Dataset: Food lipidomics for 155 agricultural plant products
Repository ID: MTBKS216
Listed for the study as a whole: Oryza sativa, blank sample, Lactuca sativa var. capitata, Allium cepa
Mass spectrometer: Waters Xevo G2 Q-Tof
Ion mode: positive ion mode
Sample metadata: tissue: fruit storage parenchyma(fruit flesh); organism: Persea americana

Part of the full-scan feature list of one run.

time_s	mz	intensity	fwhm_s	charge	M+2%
736	128.107	5.3e2	4	-	-
736	195.123	4.8e2	9	-	-
736	847.762	3.9e2	3	-	-
736	518.304	3.6e2	3	-	-
736	164.957	3.4e2	2	-	-
737	170.128	2.5e3	2	-	-
737	327.076	4.0e2	3	-	-
737	876.802	1.5e3	4	-	-
737	427.374	1.3e3	9	-	-
737	102.091	5.4e2	6	-	-
737	822.740	4.3e2	2	-	-
737	852.781	3.4e2	2	-	-
737	519.297	5.9e2	8	-	-
737	251.184	4.1e2	2	-	-
737	293.179	3.5e2	1	-	-
737	190.959	1.4e3	9	-	-
737	873.765	4.0e2	1	-	-
737	128.113	3.5e2	3	-	-
738	151.094	6.2e2	2	-	-
738	416.369	4.8e2	1	-	-
738	838.778	4.4e2	2	-	-
738	229.199	3.8e2	3	-	-
738	441.301	8.2e2	4	-	-
738	872.764	4.2e2	2	-	-
738	850.794	5.3e2	2	-	-
738	107.969	5.0e2	1	-	-
738	293.177	4.0e2	2	-	-
738	182.188	3.9e2	2	-	-
738	167.036	3.7e2	4	-	-
739	478.385	1.2e3	2	-	-
739	450.354	7.4e2	1	-	-
739	874.804	6.6e2	2	-	-
739	125.106	5.4e2	3	-	-
739	504.310	4.6e2	2	-	-
739	266.169	3.2e2	2	-	-
739	420.318	2.5e3	8	-	-
739	517.280	5.4e2	2	-	-
740	129.105	1.1e3	3	-	-
740	450.360	7.7e2	4	-	-
740	810.751	4.1e2	1	-	-
740	433.295	3.6e2	2	-	-
740	782.720	3.1e2	2	-	-
740	1045.973	3.4e2	2	-	-
740	890.789	3.1e2	2	-	-
740	226.182	6.5e2	3	-	-
740	413.267	5.6e2	3	1	-
740	1045.011	4.6e2	2	-	-
740	428.384	4.1e2	2	-	-
740	400.348	7.3e2	1	-	-
740	458.395	3.8e2	2	-	-
740	393.292	3.2e2	2	-	-
741	445.120	3.6e2	4	-	-
741	149.024	9.3e2	2	-	-
741	877.804	5.4e2	3	-	-
741	902.807	4.7e2	3	-	-
741	371.105	3.7e2	3	-	-
741	416.375	3.2e2	2	-	-
741	848.762	8.8e2	3	-	-
741	849.771	8.0e2	2	-	-
741	517.295	5.0e2	2	-	-
741	851.793	4.4e2	7	-	-
741	421.317	4.3e2	5	-	-
741	824.767	3.9e2	2	-	-
742	392.285	1.8e3	8	-	-
742	848.773	7.1e2	6	-	-
742	444.403	5.9e2	5	-	-
742	420.317	2.3e3	6	1	-
742	876.800	9.7e2	3	-	-
742	199.168	5.3e2	4	-	-
742	1061.008	4.6e2	3	-	-
742	504.317	3.5e2	3	-	-
742	875.767	3.2e2	3	-	-
742	794.726	3.9e2	2	-	-
742	878.820	3.8e2	1	-	-
742	902.824	3.3e2	2	-	-
742	1018.973	1.2e3	5	1	24
742	151.098	5.1e2	2	-	-
742	156.141	3.2e2	2	-	-
743	399.346	2.1e3	48	-	-
743	107.965	4.6e2	2	-	-
743	519.297	5.3e2	3	-	-
743	267.148	3.5e2	3	-	-
743	477.366	8.7e2	5	-	-
743	416.367	4.4e2	5	-	-
743	169.133	4.4e2	3	-	-
743	103.113	1.3e3	5	-	-
743	102.092	8.1e2	4	-	-
743	796.756	3.5e2	2	-	-
743	872.769	3.4e2	7	-	-
743	293.170	3.2e2	2	-	-
744	478.386	7.6e2	2	-	-
744	123.936	3.4e2	3	-	-
744	127.113	4.6e2	8	-	-
744	444.410	4.4e2	5	-	-
744	822.760	3.7e2	1	-	-
744	149.023	1.0e3	4	-	-
744	1046.993	6.0e2	4	-	-
744	226.179	4.4e2	3	-	-
744	166.958	3.1e2	6	-	-
744	111.095	6.4e2	2	-	-
744	384.341	4.3e2	2	-	-
744	794.717	4.2e2	2	-	-
744	1059.997	3.6e2	4	-	-
744	293.177	3.3e2	3	-	-
745	413.259	5.3e2	2	-	-
745	393.292	5.1e2	2	-	-
745	229.196	4.4e2	2	-	-
745	199.160	3.7e2	3	-	-
745	1044.992	2.1e3	7	-	-
745	142.126	4.7e2	3	-	-
745	849.784	4.6e2	3	-	-
745	1044.978	2.4e3	8	-	-
745	188.960	1.4e3	2	-	-
745	876.799	6.8e2	2	-	-
745	1087.030	5.3e2	2	-	-
745	522.205	4.2e2	2	-	-
745	422.290	3.8e2	3	-	-
745	846.753	3.6e2	1	-	-
745	226.186	3.1e2	2	-	-
745	823.759	4.8e2	2	-	-
745	405.267	4.6e2	1	-	-
746	874.783	7.4e2	4	-	-
746	371.103	4.1e2	2	-	-
746	251.184	3.7e2	2	-	-
746	478.372	7.6e2	3	-	-
746	421.329	5.8e2	1	-	-
746	848.765	5.1e2	3	-	-
746	478.335	4.5e2	3	-	-
746	156.116	3.7e2	6	-	-
746	170.154	3.4e2	2	-	-
746	824.758	3.4e2	4	-	-
746	1086.000	3.2e2	2	-	-
746	399.342	1.8e3	5	-	-
746	195.124	5.2e2	2	-	-
746	478.393	4.3e2	2	-	-
746	875.789	3.9e2	5	-	-
747	1047.006	8.5e2	5	-	-
747	851.786	5.1e2	2	1	-
747	450.368	3.7e2	2	-	-
747	1046.969	7.9e2	4	-	-
747	185.159	6.4e2	3	-	-
747	900.812	4.2e2	2	-	-
747	457.412	3.1e2	2	-	-
747	427.378	1.3e3	6	-	-
747	876.810	7.0e2	2	-	-
747	820.734	3.4e2	2	-	-
747	156.109	3.4e2	2	-	-
747	445.116	6.8e2	1	-	-
747	338.348	6.6e2	2	-	-
747	477.367	5.5e2	1	-	-
748	279.158	7.4e2	5	-	-
748	444.393	6.4e2	3	-	-
748	199.170	3.7e2	3	-	-
748	164.917	3.7e2	2	-	-
748	479.385	3.2e2	4	-	-
748	142.938	5.7e2	5	-	-
748	400.354	5.4e2	5	-	-
748	228.196	2.3e3	59	-	-
748	124.077	4.6e2	6	-	-
749	1045.979	1.3e3	2	-	-
749	517.295	7.2e2	6	-	-
749	100.077	5.1e2	2	-	-
749	782.724	4.2e2	4	-	-
749	149.023	1.1e3	4	-	-
749	877.811	7.2e2	1	1	-
749	400.332	6.6e2	3	-	-
749	522.196	5.8e2	2	-	-
749	371.099	3.6e2	3	-	-
749	874.791	6.5e2	3	-	-
749	433.338	4.9e2	3	-	-
749	517.290	4.9e2	4	-	-
749	416.376	3.6e2	3	-	-
750	399.346	1.8e3	9	-	-
750	450.351	6.3e2	2	-	-
750	293.173	4.0e2	4	-	-
750	171.137	7.5e2	2	-	-
750	478.383	7.4e2	1	-	-
750	477.361	6.5e2	3	-	-
750	187.129	4.0e2	2	-	-
750	142.122	3.3e2	6	-	-
750	392.286	1.4e3	2	-	-
750	902.816	3.7e2	8	-	-
750	190.959	1.5e3	9	-	-
750	164.958	3.5e2	3	-	-
751	421.322	4.8e2	3	-	-
751	107.969	4.0e2	9	-	-
751	796.725	4.1e2	4	-	-
751	405.300	4.9e2	3	-	-
752	420.332	7.1e2	2	-	-
752	848.764	5.9e2	2	-	-
752	449.329	4.7e2	2	-	-
752	877.823	3.6e2	3	-	-
752	190.962	1.3e3	1	-	-
752	836.768	4.6e2	2	-	-
752	422.332	4.5e2	4	-	-
752	850.767	4.2e2	2	-	-
752	824.769	4.1e2	2	-	-
752	156.140	4.1e2	3	-	-
752	327.078	3.4e2	2	-	-
752	478.388	8.1e2	3	-	-
